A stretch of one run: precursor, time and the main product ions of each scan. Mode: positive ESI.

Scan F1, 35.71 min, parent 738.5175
184.0729 (100), 185.0766 (27), 186.0775 (10), 738.5176 (9)

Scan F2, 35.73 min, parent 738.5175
183.9259 (100), 184.9607 (31), 186.0404 (10), 481.4636 (2), 482.2498 (4), 555.6374 (2), 608.5287 (2), 653.1053 (3), 654.0453 (3), 667.1360 (2), 680.8403 (2), 703.4022 (3), 720.6291 (7), 721.5444 (5)

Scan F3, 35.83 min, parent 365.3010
95.0603 (4), 111.1207 (4), 123.1380 (8), 125.0946 (4), 127.0034 (4), 151.1296 (6), 169.0959 (9), 179.0753 (5), 183.1117 (6), 193.2164 (7), 207.1556 (10), 211.1641 (13), 221.2615 (5), 225.2102 (23), 239.1998 (13), 249.2605 (5), 253.2433 (9), 267.2610 (9), 281.3084 (15), 291.3015 (12), 295.2759 (15), 305.2300 (6), 307.3384 (6), 309.2904 (5), 319.3235 (24), 335.3970 (4), 347.3627 (100), 348.3769 (8)

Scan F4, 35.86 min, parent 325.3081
95.0850 (5), 97.1008 (4), 103.0751 (1), 109.1008 (3), 111.1164 (2), 123.1165 (3), 137.1326 (2), 149.1328 (1), 233.2253 (1), 235.2418 (1), 251.2371 (2), 253.2520 (11), 264.9863 (1), 265.0032 (1), 265.9886 (2), 271.2627 (51), 307.2976 (1), 325.3077 (100)

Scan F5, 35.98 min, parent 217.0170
111.0632 (10), 115.0438 (7), 129.0389 (4), 147.1753 (4), 155.0664 (84), 157.0740 (100), 157.9990 (12), 159.1953 (3), 173.0478 (61), 175.0329 (7), 176.0065 (27), 194.0190 (2), 199.1611 (66)

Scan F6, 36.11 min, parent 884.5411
227.1484 (6), 564.2369 (4), 572.1979 (11), 581.9354 (5), 624.3980 (9), 668.4381 (4), 672.0704 (4), 730.6896 (6), 746.4349 (5), 767.7023 (6), 770.2186 (4), 771.5148 (7), 783.4427 (7), 797.5210 (100), 798.6300 (33), 799.3596 (30), 800.2560 (17), 822.1915 (5), 824.2167 (7), 825.6517 (18), 826.6310 (13), 837.5221 (6), 841.8329 (9), 845.9367 (5), 859.1116 (8), 863.0713 (7), 866.4349 (30), 867.6817 (24)

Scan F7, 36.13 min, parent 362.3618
97.0820 (7), 163.1669 (11), 191.2374 (11), 195.2146 (7), 204.1071 (8), 235.1633 (13), 251.1063 (9), 252.2922 (9), 264.2837 (7), 267.0417 (8), 275.2447 (15), 288.2899 (11), 291.2740 (7), 302.2898 (12), 303.1579 (12), 304.1819 (19), 305.2261 (22), 306.3748 (12), 307.2089 (14), 313.3479 (8), 319.2948 (8), 320.2603 (9), 321.3661 (7), 326.3542 (8), 334.6983 (12), 344.2592 (70), 345.2791 (100), 345.9154 (7)

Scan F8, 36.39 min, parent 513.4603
235.1807 (2), 268.2782 (2), 325.1787 (2), 362.9520 (2), 371.2477 (3), 383.3426 (1), 398.1278 (2), 401.3680 (2), 402.3549 (5), 415.3687 (1), 423.4210 (2), 427.9005 (3), 429.0499 (3), 431.3636 (1), 439.4314 (2), 441.4318 (2), 451.4622 (1), 454.0459 (4), 455.2043 (11), 457.3379 (1), 458.3163 (35), 467.5476 (2), 470.1504 (1), 476.0256 (1), 495.3543 (33), 496.4666 (12), 504.9002 (5), 513.4528 (100)

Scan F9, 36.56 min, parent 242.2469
95.0758 (3), 110.0078 (3), 115.9604 (3), 123.1154 (15), 135.1066 (3), 138.0868 (4), 148.1670 (4), 156.0773 (7), 159.0778 (4), 161.0070 (3), 164.9052 (16), 166.1867 (6), 167.1084 (3), 169.1223 (4), 172.1830 (11), 182.1090 (49), 182.9833 (29), 189.1246 (4), 196.0689 (10), 197.2342 (10), 199.1998 (16), 200.1149 (15), 201.0969 (3), 206.1989 (22), 207.1422 (5), 215.0242 (4), 224.1224 (100), 225.1620 (93)

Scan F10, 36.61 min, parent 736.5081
183.9669 (100), 498.4566 (4), 601.3987 (2), 623.4025 (2), 630.5219 (2), 651.0525 (8), 651.9392 (4), 655.3911 (3), 676.3641 (3), 677.7579 (3), 692.4453 (4), 700.7659 (2), 718.5355 (14), 719.4595 (9)

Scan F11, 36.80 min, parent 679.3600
183.9812 (22), 199.0950 (9), 308.2714 (5), 437.3425 (15), 486.5164 (5), 487.5867 (5), 491.5258 (6), 517.4865 (5), 529.5942 (7), 540.3947 (5), 563.4247 (10), 566.3826 (5), 581.6166 (8), 594.5349 (8), 597.5366 (7), 605.3441 (6), 617.5499 (7), 618.7689 (5), 619.5776 (23), 621.4064 (29), 622.2427 (12), 634.8387 (9), 637.4195 (7), 644.7861 (7), 651.1533 (13), 656.9894 (7), 661.5160 (100), 662.4663 (56)

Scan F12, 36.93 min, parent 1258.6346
386.4110 (10), 638.2924 (15), 681.4613 (5), 693.2637 (15), 758.5319 (38), 809.1753 (10), 873.5845 (25), 899.2933 (32), 962.2866 (12), 1054.9390 (23), 1089.0197 (47), 1102.8546 (25), 1129.0150 (13), 1171.6927 (100), 1173.6376 (61), 1183.2308 (24), 1197.9915 (7), 1198.6982 (19), 1200.3838 (30), 1204.6367 (20), 1205.5918 (59), 1214.1687 (35), 1215.1978 (30), 1218.6130 (29), 1233.5577 (14), 1241.1375 (64)

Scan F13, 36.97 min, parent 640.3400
555.3300 (3), 556.2755 (2), 580.5894 (2), 582.4232 (4), 583.3012 (3), 584.3710 (10), 622.6362 (13), 623.4438 (100), 624.3847 (2)

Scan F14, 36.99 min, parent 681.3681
184.0374 (3), 239.0876 (3), 295.0484 (2), 379.0892 (2), 407.1104 (3), 421.3789 (2), 436.3903 (2), 483.8751 (3), 500.4578 (3), 511.1181 (3), 535.4318 (2), 549.3265 (2), 558.7483 (3), 583.5490 (8), 591.5306 (2), 605.6099 (3), 613.4117 (3), 620.1050 (5), 621.3859 (100), 622.3566 (44), 623.3635 (3), 628.9284 (3), 637.1588 (4), 646.0504 (5), 662.8301 (8), 663.5215 (21), 664.5658 (6), 673.2424 (2)

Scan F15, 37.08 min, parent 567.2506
159.0799 (5), 160.0837 (3), 215.1428 (9), 216.1461 (11), 217.1504 (5), 223.0516 (9), 224.0554 (6), 225.0568 (3), 271.2050 (10), 272.2092 (14), 273.2121 (12), 279.1142 (12), 280.1175 (13), 281.1201 (9), 335.1763 (4), 336.1787 (8), 337.1855 (6), 377.0918 (12), 378.0947 (15), 379.0951 (4), 398.0661 (2), 453.1109 (4), 454.1263 (9), 455.1271 (21), 509.1728 (2), 510.1875 (20), 511.1906 (67), 567.2529 (100)

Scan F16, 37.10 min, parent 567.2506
271.1355 (3), 272.1561 (4), 273.1767 (4), 279.0730 (3), 280.1453 (3), 281.0874 (2), 335.1631 (3), 336.1541 (6), 337.1603 (7), 454.1223 (3), 455.1580 (4), 509.2461 (4), 510.2242 (32), 511.1917 (100)

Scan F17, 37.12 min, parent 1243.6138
566.3750 (2), 621.4093 (44), 622.3832 (100), 623.3616 (47), 1224.9615 (2)

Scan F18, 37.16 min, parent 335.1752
192.9993 (2), 205.0834 (5), 213.1131 (6), 215.1298 (8), 223.0066 (25), 243.1680 (41), 253.1569 (3), 255.2975 (2), 271.1702 (29), 277.1256 (13), 279.0974 (100), 281.1646 (7), 283.0945 (4), 295.1019 (3), 317.2426 (6)

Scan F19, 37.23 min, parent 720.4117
183.9543 (8), 605.6196 (2), 621.3337 (100), 622.3238 (3), 702.5554 (4)

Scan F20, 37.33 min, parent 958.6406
123.1021 (2), 159.2072 (3), 166.8643 (2), 213.1620 (3), 215.1437 (9), 223.0515 (13), 227.9070 (2), 271.2057 (21), 279.1145 (27), 281.1670 (2), 298.6992 (2), 335.1769 (20), 338.3402 (4), 433.1528 (11), 441.2591 (2), 446.3378 (3), 453.1221 (26), 509.1844 (100), 565.2469 (22), 566.6552 (3), 621.3092 (99), 660.4942 (3), 695.4580 (2)

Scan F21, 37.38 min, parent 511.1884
175.0150 (6), 205.0411 (2), 206.0450 (2), 223.0515 (100), 224.0550 (83), 225.0570 (26), 240.0501 (3), 241.0627 (10), 242.0653 (11), 243.0668 (3), 279.1138 (17), 280.1174 (24), 281.1200 (10), 297.1243 (7), 298.1277 (10), 299.1296 (5), 397.0586 (8), 398.0629 (17), 399.0653 (11), 453.1210 (14), 454.1251 (94), 455.1276 (67), 511.1898 (94)

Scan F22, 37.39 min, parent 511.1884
223.0404 (12), 224.0373 (11), 225.0490 (3), 279.1484 (6), 280.1411 (8), 281.1974 (2), 397.1355 (2), 398.1316 (5), 399.1331 (2), 453.2405 (19), 454.1971 (100), 455.1697 (59)

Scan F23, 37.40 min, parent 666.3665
215.1427 (3), 223.0516 (5), 271.2054 (7), 279.1139 (9), 335.1764 (9), 433.1533 (7), 453.1218 (9), 509.1841 (41), 565.2471 (12), 621.3090 (100)

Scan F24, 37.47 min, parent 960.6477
340.3240 (2), 566.3137 (3), 621.4059 (38), 622.3615 (100), 623.3427 (87)

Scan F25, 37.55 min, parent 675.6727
111.9972 (5), 184.0730 (100), 185.0769 (22), 186.0773 (15), 197.8721 (5), 199.9105 (5), 202.9024 (5), 300.0530 (5), 321.3125 (10), 338.3392 (28), 375.3252 (6), 425.0505 (6), 439.4067 (6), 459.1681 (6), 484.3220 (5), 548.5129 (6), 577.1671 (6), 588.2572 (6)

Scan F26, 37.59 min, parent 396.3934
141.0698 (4), 143.0854 (3), 147.0205 (2), 159.0803 (12), 175.0152 (6), 195.0565 (4), 205.0409 (6), 211.0513 (3), 223.0515 (100), 239.0465 (4), 241.0622 (25), 303.0178 (2)

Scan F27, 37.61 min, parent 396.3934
141.0557 (2), 143.0180 (3), 159.0579 (5), 205.0883 (4), 222.9608 (100), 239.0407 (5), 240.9655 (17), 282.1853 (3), 284.2954 (12), 303.0584 (5), 306.3267 (2), 310.8082 (2), 311.9565 (4), 318.2379 (2), 336.2038 (3), 337.2564 (3), 338.2943 (4), 351.3303 (4), 360.3908 (3), 361.3261 (3), 368.3799 (5), 378.3005 (33), 379.2347 (14)

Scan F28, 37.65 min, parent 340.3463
213.2068 (3), 227.2267 (2), 228.2196 (3), 241.2324 (2), 242.2183 (2), 255.2323 (2), 256.3045 (3), 270.2738 (3), 284.3289 (3), 303.3508 (3), 304.3420 (8), 305.3404 (45), 322.3291 (16), 323.3701 (100)

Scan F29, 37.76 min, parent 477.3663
151.0937 (6), 221.1538 (3), 283.2886 (4), 289.2820 (4), 305.2245 (5), 309.2856 (6), 331.2594 (6), 333.2220 (3), 351.3436 (3), 375.1457 (3), 387.8421 (4), 391.9607 (13), 403.3734 (6), 405.3199 (6), 413.3836 (3), 417.2689 (25), 418.0590 (5), 419.2997 (17), 420.2797 (5), 421.2886 (8), 433.1003 (7), 441.4463 (11), 445.8172 (4), 449.3560 (12), 458.7184 (8), 459.4390 (100), 460.3224 (58), 469.1389 (9)

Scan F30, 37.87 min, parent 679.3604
184.0456 (9), 215.0234 (8), 291.2443 (7), 337.2517 (7), 359.2581 (9), 409.3781 (12), 497.4906 (7), 539.3276 (8), 551.3559 (13), 569.6166 (11), 573.6476 (8), 575.5297 (12), 585.5286 (9), 591.6066 (13), 594.2096 (16), 594.9495 (7), 618.7982 (18), 619.6152 (30), 621.4084 (24), 623.3715 (12), 625.0431 (8), 634.9815 (17), 636.2272 (8), 643.6279 (14), 656.8906 (6), 661.5421 (100), 662.5944 (94), 663.9382 (7)

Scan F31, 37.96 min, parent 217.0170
109.1099 (2), 111.0626 (13), 114.0442 (5), 115.0894 (14), 119.1623 (4), 121.1048 (3), 143.0483 (3), 147.0464 (9), 154.9885 (82), 157.0620 (94), 158.0253 (8), 159.0345 (4), 173.1110 (59), 175.0893 (9), 176.0081 (17), 189.1789 (3), 198.9977 (100), 199.8852 (4), 208.2643 (5)

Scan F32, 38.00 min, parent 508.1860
237.0390 (34), 311.1208 (3), 314.3398 (13), 459.1281 (100), 490.4741 (3), 491.4283 (5)

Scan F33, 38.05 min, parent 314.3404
272.1863 (2), 296.3219 (100), 297.2751 (15)

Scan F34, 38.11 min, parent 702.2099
184.1446 (13), 223.1253 (18), 281.0659 (15), 297.1289 (18), 355.1783 (23), 364.3705 (78), 371.1820 (79), 429.1767 (41), 445.1921 (73), 503.3179 (18), 600.4802 (16), 617.3882 (30), 620.7325 (13), 639.2077 (17), 639.8234 (13), 641.7692 (13), 643.7222 (16), 644.6364 (20), 656.7936 (15), 658.0704 (22), 662.1647 (18), 666.2534 (20), 667.2476 (100), 671.6136 (13), 683.9999 (45), 684.9172 (75), 685.7343 (51), 694.3520 (13)

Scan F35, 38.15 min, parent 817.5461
163.1115 (18), 184.0730 (12), 219.1740 (100), 339.2892 (2), 381.2417 (3)

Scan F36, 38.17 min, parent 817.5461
219.0797 (9), 459.2185 (3), 479.2723 (4), 507.3417 (2), 576.3015 (79), 630.7236 (3), 632.3600 (100), 688.3046 (18), 799.7227 (3), 800.7080 (3)

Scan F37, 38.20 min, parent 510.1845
223.0513 (19), 224.0550 (8), 237.0789 (100), 238.0793 (30), 239.0755 (77), 279.1136 (5), 280.1194 (2), 313.0951 (3), 398.0666 (2), 419.3472 (2), 453.1211 (10), 454.1245 (9), 510.1856 (14)

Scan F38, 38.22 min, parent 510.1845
237.0353 (19), 238.1026 (6), 239.0571 (13), 424.9680 (3), 452.3381 (2), 453.1533 (5), 454.1629 (11), 461.1173 (100), 465.8109 (2), 491.4309 (4), 492.3707 (10), 493.3464 (5)

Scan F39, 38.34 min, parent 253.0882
95.0304 (3), 109.0688 (5), 123.0896 (10), 135.1651 (7), 137.1124 (9), 138.1028 (10), 139.1346 (3), 151.0285 (5), 155.1467 (3), 169.0121 (8), 176.9742 (6), 178.1581 (10), 179.1408 (4), 189.1458 (4), 192.9012 (50), 194.0004 (4), 195.0171 (72), 196.1454 (19), 197.1290 (6), 199.0605 (3), 207.2089 (11), 209.0089 (4), 210.0909 (2), 211.0502 (73), 217.2373 (16), 225.1349 (4), 235.0925 (100), 236.2342 (21)

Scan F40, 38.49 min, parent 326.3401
103.0272 (5), 123.0528 (5), 133.0899 (6), 164.0930 (11), 175.1597 (12), 178.1012 (7), 179.1022 (6), 208.0286 (5), 209.1090 (8), 233.1620 (8), 234.1399 (5), 238.1552 (6), 244.7819 (17), 249.2769 (9), 251.0464 (72), 264.2726 (6), 266.1523 (27), 267.0551 (37), 268.1189 (6), 269.1046 (5), 280.2761 (9), 282.3255 (6), 290.2280 (35), 291.3194 (10), 298.2508 (14), 308.2867 (100), 309.2349 (42), 310.1148 (8)

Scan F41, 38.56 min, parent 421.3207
71.0971 (5), 127.0178 (30), 128.1129 (28), 148.9874 (5), 150.0219 (6), 167.0843 (5), 262.2885 (5), 263.0827 (7), 267.2367 (7), 275.0283 (16), 276.1214 (48), 277.1765 (39), 291.1052 (9), 293.1917 (6), 294.2109 (11), 295.1399 (33), 321.1577 (6), 323.3916 (5), 338.9884 (6), 360.7643 (7), 361.3734 (10), 363.2610 (8), 365.3034 (9), 377.4610 (7), 379.3199 (6), 385.4411 (17), 403.3683 (100), 404.2374 (15)

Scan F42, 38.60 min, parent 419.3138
71.0804 (12), 85.0619 (30), 99.1297 (3), 113.0146 (8), 127.0465 (84), 141.0404 (10), 148.9528 (13), 166.9666 (3), 261.0984 (10), 273.7384 (2), 275.1125 (100), 279.1613 (3), 289.1646 (11), 293.2140 (44), 307.1886 (3), 401.4247 (5)

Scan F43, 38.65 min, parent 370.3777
106.0865 (2), 116.9678 (23), 118.9833 (2), 128.9531 (5), 192.8973 (2), 195.0359 (100), 268.9493 (6), 300.3259 (5), 310.9972 (5), 329.0050 (2), 352.3582 (7)

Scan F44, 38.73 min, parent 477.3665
91.9825 (18), 125.9644 (16), 128.9533 (100), 164.9196 (28), 361.8705 (19), 373.7499 (19)

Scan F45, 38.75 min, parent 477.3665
151.0880 (4), 292.8645 (4), 317.2633 (3), 321.3096 (4), 331.1163 (3), 351.4130 (3), 365.2409 (3), 370.1552 (4), 375.1943 (4), 377.0394 (4), 392.0087 (4), 393.1557 (9), 403.2138 (4), 405.4104 (3), 417.4466 (14), 419.3141 (10), 420.3246 (6), 431.5272 (8), 432.6601 (3), 433.4595 (6), 441.3852 (6), 442.3081 (4), 445.9697 (3), 449.4516 (5), 458.4218 (8), 459.4380 (100), 460.3657 (40), 461.2130 (3)

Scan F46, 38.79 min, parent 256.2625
72.0008 (3), 86.1045 (4), 88.0781 (30), 95.1287 (5), 103.1027 (6), 113.9753 (4), 127.9460 (6), 130.0492 (5), 136.0063 (7), 137.9503 (8), 139.1023 (5), 164.1167 (5), 174.9943 (6), 179.1721 (6), 182.1043 (3), 186.1652 (18), 187.9757 (4), 193.1869 (6), 196.1679 (35), 196.9251 (8), 200.2139 (13), 210.1859 (21), 214.1703 (24), 221.2509 (58), 224.1334 (5), 238.2625 (96), 239.1920 (100), 240.1432 (8)

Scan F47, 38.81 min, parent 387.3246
173.0749 (9), 201.1197 (100), 202.0822 (8), 219.1467 (8), 255.2215 (3), 303.2108 (2), 305.0666 (3), 327.0169 (3), 351.3134 (3), 369.3633 (29), 370.3364 (5)

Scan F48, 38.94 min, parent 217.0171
105.0446 (3), 111.0013 (7), 115.0753 (4), 119.0937 (2), 128.9558 (5), 133.0909 (4), 135.0675 (4), 155.0817 (56), 157.0103 (100), 158.0353 (14), 171.2133 (3), 173.1039 (36), 174.0335 (2), 175.0993 (18), 175.9479 (17), 199.0317 (79)

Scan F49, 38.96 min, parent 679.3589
177.0777 (10), 184.0611 (13), 366.3197 (12), 398.4721 (12), 435.4142 (11), 448.7474 (16), 491.2844 (11), 494.1882 (10), 519.4204 (8), 536.6026 (8), 537.6599 (12), 539.2973 (9), 567.0107 (9), 594.6528 (16), 595.3292 (22), 605.6923 (9), 618.1572 (18), 619.4779 (18), 621.6667 (29), 623.5156 (24), 632.9169 (9), 642.4202 (16), 643.8043 (17), 644.5511 (14), 656.9861 (8), 661.5590 (100), 662.5481 (93), 663.4618 (8)

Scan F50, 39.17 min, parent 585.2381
211.1253 (41), 339.9516 (27), 472.4779 (5), 499.8714 (4), 507.4922 (2), 523.7158 (2), 525.3418 (7), 527.5016 (3), 541.4227 (2), 543.4448 (2), 548.7401 (2), 566.5318 (5), 567.6110 (33), 568.3347 (100)

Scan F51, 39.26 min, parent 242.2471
100.0811 (6), 101.9872 (6), 103.0947 (5), 110.0983 (5), 119.1591 (4), 123.0897 (8), 135.0641 (5), 136.0170 (6), 142.0559 (12), 151.0974 (4), 159.0274 (5), 178.1929 (4), 182.1000 (42), 183.1429 (20), 184.0884 (19), 196.1925 (17), 197.1998 (16), 199.0445 (13), 199.9410 (21), 201.2246 (4), 206.1369 (14), 207.1671 (23), 211.1663 (7), 214.0938 (10), 221.9472 (5), 224.1171 (90), 225.1895 (100), 234.1303 (8)

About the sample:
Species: Homo sapiens
MS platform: LTQ Orbitrap Velos
Preparation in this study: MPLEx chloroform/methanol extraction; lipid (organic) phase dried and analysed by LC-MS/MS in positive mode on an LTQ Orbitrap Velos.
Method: lipidomics, positive mode
Material: Calu-3 2B4 cells
Treatment: icMERS-CoV infection
Time: 7 hours
Study: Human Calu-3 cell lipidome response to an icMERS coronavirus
